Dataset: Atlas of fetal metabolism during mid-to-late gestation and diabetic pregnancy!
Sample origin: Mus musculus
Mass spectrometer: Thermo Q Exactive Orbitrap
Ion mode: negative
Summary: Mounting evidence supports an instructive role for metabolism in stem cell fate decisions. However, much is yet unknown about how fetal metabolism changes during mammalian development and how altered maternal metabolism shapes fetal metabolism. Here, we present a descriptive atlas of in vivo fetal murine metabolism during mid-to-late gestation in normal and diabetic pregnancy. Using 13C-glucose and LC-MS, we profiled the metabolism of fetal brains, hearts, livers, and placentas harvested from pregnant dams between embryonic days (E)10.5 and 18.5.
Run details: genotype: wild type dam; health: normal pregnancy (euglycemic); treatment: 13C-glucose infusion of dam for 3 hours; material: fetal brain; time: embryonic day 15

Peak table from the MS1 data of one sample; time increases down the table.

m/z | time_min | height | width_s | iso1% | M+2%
483.9821 | 12.73 | 2.4e4 | 13 | - | -
243.0791 | 12.73 | 1.9e4 | 16 | - | -
379.9873 | 12.73 | 1.7e4 | 16 | - | -
287.0365 | 12.73 | 1.5e4 | 16 | - | -
557.9730 | 12.73 | 1.3e4 | 13 | - | -
99.0065 | 12.73 | 1.2e4 | 43 | - | -
195.9036 | 12.78 | 1.6e5 | 46 | - | -
272.8811 | 12.78 | 1.2e5 | 26 | - | -
192.9093 | 12.78 | 5.5e4 | 53 | - | -
182.9441 | 12.78 | 2.9e4 | 36 | - | -
184.9839 | 12.78 | 1.9e4 | 33 | - | -
385.9925 | 12.78 | 1.7e4 | 13 | - | -
457.0160 | 12.78 | 1.7e4 | 13 | - | -
285.0358 | 12.78 | 1.7e4 | 20 | - | -
291.0530 | 12.78 | 1.5e4 | 13 | - | -
361.1476 | 12.78 | 1.5e4 | 286 | - | -
269.0714 | 12.78 | 1.5e4 | 13 | - | -
316.8877 | 12.78 | 1.4e4 | 26 | - | -
240.8686 | 12.78 | 1.4e4 | 116 | - | -
265.0428 | 12.78 | 1.1e4 | 16 | - | -
196.8926 | 12.78 | 1.1e4 | 13 | - | -
494.1699 | 12.83 | 7.8e4 | 17 | - | -
516.1529 | 12.83 | 7.0e4 | 17 | - | -
196.9011 | 12.83 | 3.8e4 | 33 | - | -
538.1352 | 12.83 | 3.6e4 | 13 | - | -
112.9352 | 12.83 | 3.6e4 | 19 | - | -
273.8809 | 12.83 | 2.4e4 | 20 | - | -
115.9186 | 12.83 | 2.1e4 | 23 | - | -
184.9504 | 12.83 | 2.1e4 | 13 | - | -
290.8915 | 12.83 | 1.8e4 | 23 | - | -
411.0865 | 12.83 | 1.8e4 | 106 | - | -
356.1834 | 12.83 | 1.5e4 | 16 | - | -
336.8957 | 12.83 | 1.4e4 | 130 | - | -
173.0432 | 12.83 | 1.3e4 | 101 | - | -
116.9405 | 12.83 | 1.1e4 | 53 | - | -
88.9861 | 12.83 | 9.5e3 | 151 | - | -
319.0608 | 12.89 | 1.0e5 | 19 | - | -
173.0932 | 12.89 | 2.9e4 | 13 | - | -
341.1765 | 12.89 | 1.6e4 | 20 | - | -
363.1711 | 12.89 | 1.6e4 | 16 | - | -
341.1889 | 12.95 | 6.0e4 | 20 | - | -
362.1450 | 12.95 | 4.5e4 | 33 | - | -
170.0993 | 12.95 | 2.8e4 | 63 | - | -
94.9686 | 12.95 | 1.7e4 | 142 | - | -
222.0824 | 12.95 | 1.4e4 | 33 | - | -
145.0597 | 12.95 | 1.3e4 | 80 | - | -
255.0724 | 12.95 | 1.1e4 | 26 | - | -
347.2132 | 13.00 | 2.2e5 | 23 | 15 | -
94.9911 | 13.00 | 1.5e5 | 98 | - | -
235.0767 | 13.00 | 1.4e5 | 33 | 8 | -
293.0610 | 13.00 | 1.2e5 | 33 | 7 | -
271.0793 | 13.00 | 1.1e5 | 33 | - | -
213.0821 | 13.00 | 9.8e4 | 30 | 11 | 16
154.0599 | 13.00 | 8.6e4 | 39 | - | -
391.1768 | 13.00 | 8.4e4 | 23 | 14 | -
174.0997 | 13.00 | 8.3e4 | 27 | 13 | -
521.3232 | 13.00 | 7.9e4 | 17 | 25 | -
178.0576 | 13.00 | 7.5e4 | 30 | - | -
257.0847 | 13.00 | 7.4e4 | 30 | - | -
315.0425 | 13.00 | 5.0e4 | 33 | - | -
211.0580 | 13.00 | 4.7e4 | 30 | - | -
156.0756 | 13.00 | 4.5e4 | 27 | - | -
445.1894 | 13.00 | 4.3e4 | 23 | - | -
369.1824 | 13.00 | 4.2e4 | 20 | - | -
295.0311 | 13.00 | 3.8e4 | 33 | - | -
467.1714 | 13.00 | 3.3e4 | 20 | - | -
251.0921 | 13.00 | 2.9e4 | 30 | - | -
543.3068 | 13.00 | 2.7e4 | 17 | - | -
565.2893 | 13.00 | 2.3e4 | 17 | - | -
475.1595 | 13.00 | 2.3e4 | 23 | - | -
485.0221 | 13.00 | 2.0e4 | 30 | - | -
407.0454 | 13.00 | 2.0e4 | 33 | - | -
251.0508 | 13.00 | 1.8e4 | 26 | - | -
293.0488 | 13.00 | 1.8e4 | 29 | - | -
385.1583 | 13.00 | 1.8e4 | 16 | - | -
558.2992 | 13.00 | 1.6e4 | 20 | - | -
619.2994 | 13.00 | 1.6e4 | 17 | - | -
385.1697 | 13.00 | 1.5e4 | 17 | - | -
309.0347 | 13.00 | 1.2e4 | 16 | - | -
309.0258 | 13.00 | 1.1e4 | 20 | - | -
413.1585 | 13.00 | 1.1e4 | 13 | - | -
406.1708 | 13.00 | 1.1e4 | 16 | - | -
384.1269 | 13.00 | 9.9e3 | 26 | - | -
373.0628 | 13.00 | 9.7e3 | 23 | - | -
331.0166 | 13.00 | 9.4e3 | 16 | - | -
154.9451 | 13.06 | 1.1e5 | 142 | - | -
384.1892 | 13.06 | 9.6e4 | 30 | 17 | -
301.0483 | 13.06 | 7.7e4 | 33 | - | -
229.0598 | 13.06 | 7.3e4 | 30 | - | -
253.0747 | 13.06 | 6.9e4 | 33 | - | -
173.1267 | 13.06 | 4.9e4 | 27 | - | -
391.1641 | 13.06 | 3.3e4 | 27 | - | -
489.1542 | 13.06 | 2.1e4 | 23 | - | -
315.0303 | 13.06 | 1.6e4 | 33 | - | -
329.0689 | 13.06 | 1.5e4 | 26 | - | -
580.2822 | 13.06 | 1.4e4 | 13 | - | -
407.1392 | 13.06 | 1.4e4 | 16 | - | -
173.0884 | 13.06 | 1.3e4 | 26 | - | -
317.0215 | 13.06 | 1.2e4 | 29 | - | -
273.0587 | 13.06 | 1.1e4 | 26 | - | -
435.1657 | 13.06 | 1.1e4 | 13 | - | -
388.8887 | 13.06 | 1.1e4 | 269 | - | -
173.1187 | 13.06 | 1.0e4 | 13 | - | -
260.1271 | 13.06 | 9.5e3 | 120 | - | -
279.0665 | 13.11 | 8.5e4 | 33 | 11 | -
182.9369 | 13.11 | 6.3e4 | 43 | - | -
173.1284 | 13.11 | 4.2e4 | 26 | - | -
343.0605 | 13.11 | 2.8e4 | 46 | - | -
295.0400 | 13.11 | 1.9e4 | 29 | - | -
335.0235 | 13.11 | 1.9e4 | 36 | - | -
337.0245 | 13.11 | 1.7e4 | 33 | - | -
194.9441 | 13.11 | 1.5e4 | 95 | - | -
262.0752 | 13.11 | 1.4e4 | 30 | - | -
331.0071 | 13.11 | 1.2e4 | 23 | - | -
391.0373 | 13.11 | 1.1e4 | 29 | - | -
355.0222 | 13.11 | 1.1e4 | 16 | - | -
163.0593 | 13.11 | 9.4e3 | 290 | - | -
173.9554 | 13.17 | 7.9e4 | 165 | 12 | -
232.9226 | 13.17 | 7.3e4 | 127 | - | -
174.9526 | 13.17 | 4.8e4 | 162 | - | -
173.0793 | 13.17 | 3.6e4 | 16 | - | -
319.0462 | 13.17 | 3.3e4 | 36 | - | -
183.0279 | 13.17 | 2.9e4 | 27 | - | -
184.9875 | 13.17 | 2.5e4 | 66 | - | -
359.0380 | 13.17 | 1.2e4 | 23 | - | -
138.9854 | 13.17 | 1.0e4 | 193 | - | -
182.9705 | 13.22 | 7.0e4 | 350 | - | -
317.8715 | 13.22 | 1.9e4 | 26 | - | -
182.9481 | 13.22 | 1.5e4 | 64 | - | -
153.0647 | 13.22 | 1.4e4 | 30 | - | -
341.0403 | 13.22 | 1.3e4 | 33 | - | -
169.0851 | 13.22 | 1.2e4 | 67 | - | -
94.9818 | 13.22 | 1.0e4 | 61 | - | -
155.9448 | 13.22 | 1.0e4 | 159 | - | -
182.9552 | 13.27 | 6.6e4 | 53 | - | -
113.0587 | 13.27 | 1.2e4 | 324 | - | -
233.9220 | 13.27 | 1.1e4 | 92 | - | -
310.8997 | 13.27 | 1.0e4 | 110 | - | -
385.0298 | 13.27 | 1.0e4 | 29 | - | -
94.9754 | 13.27 | 9.5e3 | 110 | - | -
216.9262 | 13.33 | 1.5e4 | 116 | - | -
94.9910 | 13.38 | 1.7e5 | 20 | - | -
124.0053 | 13.43 | 2.8e4 | 165 | - | -
286.0110 | 13.43 | 2.0e4 | 263 | - | -
224.0467 | 13.49 | 5.7e4 | 20 | 20 | -
118.9495 | 13.49 | 4.6e4 | 283 | - | -
471.0832 | 13.49 | 3.8e4 | 20 | 34 | -
298.9111 | 13.49 | 2.5e4 | 239 | - | -
493.0657 | 13.49 | 1.4e4 | 20 | - | -
184.9357 | 13.49 | 1.3e4 | 43 | - | -
240.8876 | 13.49 | 1.0e4 | 281 | - | -
117.0387 | 13.49 | 9.3e3 | 253 | - | -
209.0997 | 13.55 | 9.9e4 | 27 | 7 | -
308.0551 | 13.55 | 3.6e4 | 204 | - | -
136.9475 | 13.55 | 3.4e4 | 255 | - | -
227.0978 | 13.55 | 1.8e4 | 27 | - | -
315.0637 | 13.55 | 1.8e4 | 20 | - | -
196.9265 | 13.55 | 1.6e4 | 211 | - | -
398.2045 | 13.55 | 1.1e4 | 20 | - | -
329.0584 | 13.55 | 1.0e4 | 17 | - | -
197.9557 | 13.55 | 9.5e3 | 186 | - | -
158.9418 | 13.61 | 5.7e4 | 304 | - | -
249.0924 | 13.61 | 2.2e4 | 31 | - | -
307.0769 | 13.61 | 2.2e4 | 38 | - | -
152.9248 | 13.61 | 1.8e4 | 245 | - | -
293.0822 | 13.61 | 1.7e4 | 27 | - | -
276.9302 | 13.61 | 1.6e4 | 140 | - | -
285.0948 | 13.61 | 1.6e4 | 20 | - | -
267.0905 | 13.61 | 1.4e4 | 24 | - | -
192.0732 | 13.61 | 1.0e4 | 20 | - | -
243.0754 | 13.61 | 1.0e4 | 17 | - | -
376.1605 | 13.61 | 9.5e3 | 14 | - | -
176.9399 | 13.66 | 4.1e4 | 287 | - | -
136.9600 | 13.66 | 2.9e4 | 221 | - | -
194.9380 | 13.66 | 2.0e4 | 267 | - | -
152.9690 | 13.66 | 1.4e4 | 252 | - | -
320.8932 | 13.66 | 1.2e4 | 167 | - | -
192.9174 | 13.72 | 2.3e4 | 239 | - | -
184.9351 | 13.72 | 1.6e4 | 38 | - | -
258.8895 | 13.72 | 1.4e4 | 256 | - | -
180.9501 | 13.72 | 1.4e4 | 180 | - | -
282.9038 | 13.72 | 1.2e4 | 278 | - | -
236.9194 | 13.72 | 1.2e4 | 177 | - | -
208.9326 | 13.78 | 1.6e4 | 184 | - | -
182.9541 | 13.83 | 6.6e4 | 56 | - | -
182.9967 | 13.83 | 1.9e4 | 31 | - | -
471.9578 | 13.83 | 1.4e4 | 25 | - | -
307.9928 | 13.83 | 1.1e4 | 229 | - | -
328.0558 | 13.83 | 9.5e3 | 169 | - | -
260.8716 | 13.89 | 1.7e5 | 25 | - | -
118.9402 | 13.89 | 8.7e4 | 25 | - | -
282.8534 | 13.89 | 5.8e4 | 28 | - | -
358.8477 | 13.89 | 2.2e4 | 28 | - | -
184.9520 | 13.89 | 1.9e4 | 54 | - | -
380.8293 | 13.89 | 1.8e4 | 21 | - | -
322.8454 | 13.89 | 1.8e4 | 28 | - | -
280.8583 | 13.89 | 1.5e4 | 25 | - | -
278.8692 | 13.89 | 1.4e4 | 21 | - | -
240.8939 | 13.89 | 1.3e4 | 21 | - | -
378.8405 | 13.89 | 1.3e4 | 25 | - | -
340.8434 | 13.89 | 1.2e4 | 14 | - | -
388.8169 | 13.89 | 1.1e4 | 18 | - | -
298.8271 | 13.89 | 1.1e4 | 21 | - | -
316.8287 | 13.89 | 1.1e4 | 14 | - | -
300.8511 | 13.95 | 2.3e4 | 25 | - | -
138.9301 | 13.95 | 2.1e4 | 25 | - | -
276.8453 | 13.95 | 1.5e4 | 25 | - | -
182.9409 | 13.95 | 1.4e4 | 31 | - | -
238.8681 | 13.95 | 1.0e4 | 165 | - | -
182.9291 | 14.01 | 3.0e4 | 85 | - | -
182.9539 | 14.07 | 6.7e4 | 133 | - | -
184.9358 | 14.13 | 2.1e4 | 32 | - | -
169.0850 | 14.13 | 1.0e4 | 92 | - | -
133.0162 | 14.13 | 1.0e4 | 290 | - | -
184.9855 | 14.19 | 2.6e4 | 92 | - | -
158.9232 | 14.25 | 1.5e5 | 28 | - | -
178.9131 | 14.25 | 3.9e4 | 28 | - | -
358.8351 | 14.25 | 3.1e4 | 50 | - | -
380.8168 | 14.25 | 2.0e4 | 28 | - | -
182.8968 | 14.25 | 1.8e4 | 64 | - | -
384.8010 | 14.25 | 1.8e4 | 21 | - | -
76.9895 | 14.25 | 1.4e4 | 430 | - | -
218.8962 | 14.25 | 1.3e4 | 21 | - | -
438.8133 | 14.25 | 1.2e4 | 25 | - | -
416.8304 | 14.25 | 1.2e4 | 220 | - | -
229.8873 | 14.25 | 1.1e4 | 21 | - | -
186.9021 | 14.25 | 1.1e4 | 25 | - | -
551.9245 | 14.25 | 1.1e4 | 21 | - | -
94.9818 | 14.25 | 9.5e3 | 39 | - | -
340.8371 | 14.31 | 1.2e5 | 25 | - | -
362.8193 | 14.31 | 3.9e4 | 28 | - | -
320.8598 | 14.31 | 1.2e4 | 25 | - | -
360.8236 | 14.37 | 9.7e3 | 21 | - | -
174.9158 | 14.42 | 1.2e4 | 283 | - | -
184.9506 | 14.48 | 2.0e4 | 130 | - | -
156.9375 | 14.54 | 1.3e4 | 270 | - | -
123.9444 | 14.54 | 1.2e4 | 50 | - | -
182.9293 | 14.66 | 2.9e4 | 115 | - | -
220.9341 | 14.72 | 1.9e4 | 307 | - | -
106.0391 | 14.72 | 1.0e4 | 46 | - | -
182.9552 | 14.78 | 6.1e4 | 81 | - | -
183.0277 | 14.78 | 1.7e4 | 57 | - | -
438.8002 | 14.78 | 1.2e4 | 46 | - | -
206.0446 | 14.84 | 8.8e4 | 301 | - | -
398.8211 | 14.84 | 7.4e4 | 28 | - | -
209.8910 | 14.84 | 2.8e4 | 28 | - | -
290.0147 | 14.84 | 1.8e4 | 270 | - | -
198.9067 | 14.84 | 1.4e4 | 21 | - | -
420.8029 | 14.84 | 1.3e4 | 25 | - | -
420.7905 | 14.84 | 1.1e4 | 18 | - | -
235.9514 | 14.90 | 4.4e4 | 165 | - | -
215.0452 | 14.90 | 1.4e4 | 297 | - | -
242.9117 | 14.90 | 1.0e4 | 277 | - | -
182.8951 | 14.95 | 2.2e4 | 46 | - | -
184.9885 | 15.13 | 1.9e4 | 57 | - | -
316.8796 | 15.19 | 1.1e4 | 216 | - | -
330.9109 | 15.25 | 1.2e4 | 275 | - | -
174.9722 | 15.25 | 1.0e4 | 250 | - | -
166.0290 | 15.31 | 1.1e4 | 310 | - | -
313.9285 | 15.31 | 9.4e3 | 113 | - | -
182.8960 | 15.37 | 3.2e4 | 14 | - | -
430.8697 | 15.43 | 1.2e4 | 239 | - | -
478.7866 | 15.43 | 9.6e3 | 18 | - | -
250.0346 | 15.49 | 7.0e4 | 304 | - | -
158.9739 | 15.49 | 2.8e4 | 291 | - | -
184.9520 | 15.49 | 1.7e4 | 74 | - | -
354.9011 | 15.54 | 9.4e3 | 149 | - | -
182.9895 | 15.60 | 6.9e4 | 56 | - | -
184.9854 | 15.60 | 2.5e4 | 53 | - | -
166.0756 | 15.60 | 1.1e4 | 310 | - | -
140.9634 | 15.66 | 1.3e5 | 294 | 14 | -
238.9465 | 15.66 | 1.9e4 | 261 | - | -
182.9410 | 15.66 | 1.5e4 | 14 | - | -
169.0850 | 15.66 | 1.2e4 | 148 | - | -
156.9467 | 15.66 | 1.1e4 | 263 | - | -
414.8417 | 15.72 | 1.9e4 | 223 | - | -
183.0283 | 15.72 | 1.8e4 | 83 | - | -
184.9306 | 15.78 | 2.5e4 | 35 | - | -
234.9241 | 15.78 | 1.1e4 | 247 | - | -
134.9588 | 15.83 | 3.9e4 | 313 | - | -
184.9761 | 15.83 | 9.3e3 | 21 | - | -
268.0691 | 15.89 | 3.5e4 | 266 | - | -
234.9304 | 15.89 | 1.7e4 | 268 | - | -
305.9918 | 15.89 | 1.3e4 | 277 | - | -
150.9360 | 15.89 | 1.0e4 | 246 | - | -
215.0652 | 15.89 | 9.3e3 | 244 | - | -
148.9597 | 15.95 | 2.4e4 | 260 | - | -
392.8603 | 16.00 | 2.6e4 | 212 | - | -
123.9444 | 16.00 | 2.6e4 | 45 | - | -
350.8916 | 16.00 | 1.1e4 | 198 | - | -
172.9744 | 16.07 | 2.1e4 | 257 | - | -
407.8985 | 16.07 | 1.9e4 | 213 | - | -
182.9973 | 16.07 | 1.5e4 | 17 | - | -
256.8884 | 16.07 | 1.1e4 | 244 | - | -
167.0516 | 16.07 | 1.0e4 | 291 | - | -
142.9610 | 16.12 | 1.9e4 | 297 | - | -
184.9503 | 16.12 | 1.8e4 | 82 | - | -
330.9192 | 16.12 | 1.8e4 | 181 | - | -
182.9407 | 16.18 | 1.3e4 | 83 | - | -
165.9412 | 16.18 | 1.1e4 | 274 | - | -
290.9254 | 16.18 | 1.0e4 | 156 | - | -
132.9822 | 16.24 | 2.8e4 | 256 | - | -
447.9925 | 16.24 | 1.2e4 | 191 | - | -
394.8561 | 16.29 | 9.8e3 | 167 | - | -
182.9783 | 16.35 | 3.0e4 | 21 | - | -
232.9349 | 16.35 | 1.3e4 | 216 | - | -
172.9152 | 16.41 | 1.5e4 | 264 | - | -
94.9816 | 16.41 | 1.0e4 | 104 | - | -
212.9482 | 16.47 | 2.0e4 | 187 | - | -
280.9032 | 16.47 | 2.0e4 | 274 | - | -
214.9316 | 16.47 | 1.5e4 | 260 | - | -
292.9141 | 16.47 | 1.5e4 | 142 | - | -
315.8828 | 16.47 | 1.4e4 | 201 | - | -
182.9910 | 16.52 | 5.5e4 | 17 | - | -
152.9814 | 16.52 | 2.4e4 | 177 | - | -
406.8991 | 16.58 | 9.0e4 | 233 | - | -
154.9576 | 16.58 | 4.9e4 | 209 | - | -
188.9524 | 16.58 | 1.8e4 | 244 | - | -
272.9143 | 16.58 | 1.4e4 | 156 | - | -
276.9238 | 16.64 | 1.6e4 | 124 | - | -
198.9473 | 16.64 | 1.4e4 | 177 | - | -
216.9136 | 16.64 | 9.7e3 | 258 | - | -
328.9224 | 16.69 | 1.8e5 | 198 | 16 | -
314.8835 | 16.69 | 8.6e4 | 212 | - | -
252.9417 | 16.69 | 2.3e4 | 205 | - | -
75.9928 | 16.69 | 1.1e4 | 304 | - | -
370.8494 | 16.69 | 9.4e3 | 160 | - | -
251.9451 | 16.75 | 2.2e4 | 205 | - | -
372.8732 | 16.75 | 2.1e4 | 205 | - | -
118.0070 | 16.75 | 1.5e4 | 222 | - | -
255.9165 | 16.75 | 1.5e4 | 212 | - | -
288.0681 | 16.75 | 1.3e4 | 205 | - | -
356.8642 | 16.81 | 1.0e4 | 89 | - | -
348.8585 | 16.81 | 9.7e3 | 174 | - | -
256.9138 | 16.87 | 1.1e4 | 223 | - | -
328.8848 | 16.87 | 1.1e4 | 156 | - | -
254.9170 | 16.93 | 1.3e5 | 219 | - | -
173.9679 | 16.93 | 1.2e4 | 198 | - | -
388.8507 | 16.93 | 1.1e4 | 173 | - | -
270.8909 | 16.93 | 1.0e4 | 177 | - | -
172.9682 | 16.98 | 1.9e5 | 219 | - | -
182.9450 | 16.98 | 2.6e4 | 31 | - | -
94.9816 | 16.98 | 1.1e4 | 89 | - | -
182.9891 | 17.04 | 6.6e4 | 76 | - | -
182.9781 | 17.04 | 2.3e4 | 68 | - | -
160.9077 | 17.04 | 1.1e4 | 41 | - | -
354.8758 | 17.09 | 5.2e4 | 209 | - | -
299.8612 | 17.09 | 1.0e4 | 31 | - | -
182.9344 | 17.15 | 7.4e4 | 27 | - | -
192.9736 | 17.15 | 1.6e4 | 166 | - | -
232.9474 | 17.15 | 1.6e4 | 138 | - | -
158.9066 | 17.15 | 1.1e4 | 48 | - | -
156.9061 | 17.21 | 2.7e4 | 51 | - | -
154.9700 | 17.21 | 2.4e4 | 163 | - | -
168.9590 | 17.21 | 2.3e4 | 209 | - | -
138.9807 | 17.21 | 1.1e4 | 201 | - | -
254.9289 | 17.27 | 1.6e4 | 142 | - | -
194.9623 | 17.27 | 1.3e4 | 134 | - | -
316.0423 | 17.32 | 1.2e4 | 278 | - | -
156.9409 | 17.38 | 1.2e5 | 294 | - | -
336.8653 | 17.43 | 2.6e4 | 219 | - | -
290.0270 | 17.49 | 4.7e4 | 278 | - | -
294.9092 | 17.49 | 4.5e4 | 141 | - | -
376.8575 | 17.49 | 4.0e4 | 89 | - | -
184.9501 | 17.49 | 1.8e4 | 31 | - | -
224.9457 | 17.49 | 1.4e4 | 287 | - | -
346.8742 | 17.49 | 1.2e4 | 180 | - | -
280.8709 | 17.49 | 9.4e3 | 24 | - | -
180.9560 | 17.55 | 1.2e5 | 285 | - | -
272.0167 | 17.55 | 2.6e4 | 291 | - | -
276.8991 | 17.55 | 2.5e4 | 145 | - | -
238.8893 | 17.55 | 1.1e4 | 45 | - | -
299.8852 | 17.55 | 9.3e3 | 24 | - | -
194.9502 | 17.61 | 1.1e5 | 201 | - | -
234.9427 | 17.61 | 4.9e4 | 72 | - | -
182.8960 | 17.61 | 2.5e4 | 58 | - | -
189.9565 | 17.61 | 1.9e4 | 281 | - | -
258.9457 | 17.61 | 1.7e4 | 52 | - | -
442.8271 | 17.61 | 1.2e4 | 59 | - | -
320.8883 | 17.61 | 1.0e4 | 117 | - | -
223.0262 | 17.61 | 9.6e3 | 48 | - | -
234.9551 | 17.61 | 9.6e3 | 59 | - | -
344.8500 | 17.61 | 9.5e3 | 48 | - | -
460.8389 | 17.66 | 1.8e4 | 52 | - | -
440.0034 | 17.66 | 1.0e4 | 72 | - | -
222.9130 | 17.72 | 9.5e4 | 271 | - | -
316.8906 | 17.72 | 2.6e4 | 48 | - | -
332.8707 | 17.72 | 1.3e4 | 35 | - | -
182.9407 | 17.72 | 1.3e4 | 28 | - | -
520.8048 | 17.72 | 1.0e4 | 194 | - | -
271.9058 | 17.72 | 9.3e3 | 45 | - | -
306.8949 | 17.78 | 2.2e4 | 65 | - | -
288.8930 | 17.78 | 2.0e4 | 215 | - | -
342.8701 | 17.78 | 1.8e4 | 48 | - | -
200.9394 | 17.78 | 1.6e4 | 307 | - | -
304.9178 | 17.78 | 1.2e4 | 124 | - | -
248.0780 | 17.78 | 1.2e4 | 170 | - | -
229.9487 | 17.78 | 1.1e4 | 48 | - | -
246.9278 | 17.84 | 1.2e5 | 62 | 14 | 20
262.9057 | 17.84 | 3.9e4 | 55 | - | -
